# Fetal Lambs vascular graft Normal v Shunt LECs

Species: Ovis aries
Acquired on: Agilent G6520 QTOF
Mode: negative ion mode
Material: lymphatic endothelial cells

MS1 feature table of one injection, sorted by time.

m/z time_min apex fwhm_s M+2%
277.202 0.12 1.0e3 8 -
420.867 0.15 8.6e2 17 -
336.898 0.16 9.5e2 22 -
414.833 0.16 8.9e2 10 -
253.025 0.18 8.6e2 8 -
121.035 0.20 1.8e3 43 -
436.861 0.20 1.3e3 7 -
230.986 0.20 8.5e2 8 -
402.977 0.26 9.7e2 34 -
185.154 0.26 8.3e2 23 -
286.974 0.28 1.1e3 43 -
402.969 0.28 8.5e2 10 -
258.918 0.30 1.1e3 15 -
297.241 0.30 8.3e2 18 -
438.861 0.31 1.2e3 8 -
436.868 0.31 1.1e3 11 -
365.018 0.31 8.7e2 20 -
285.099 0.33 1.5e3 17 -
173.956 0.35 8.7e2 11 -
194.933 0.38 1.2e3 19 -
170.832 0.38 9.5e2 13 -
280.939 0.40 1.1e3 6 -
544.961 0.40 1.0e3 34 -
280.233 0.41 1.4e3 18 -
466.885 0.41 8.2e2 10 -
297.154 0.43 8.4e2 17 -
412.850 0.45 1.1e3 10 -
184.960 0.45 1.1e3 6 -
908.058 0.45 8.6e2 9 -
297.244 0.45 8.2e2 10 -
241.218 0.46 1.2e3 9 -
249.976 0.46 9.1e2 22 -
220.925 0.48 1.0e3 20 -
424.843 0.48 9.0e2 16 -
174.954 0.50 9.9e2 15 -
293.189 0.53 1.2e3 11 -
444.929 0.53 8.3e2 24 -
460.911 0.55 8.8e2 11 -
482.934 0.55 8.4e2 10 -
365.014 0.56 1.1e3 15 -
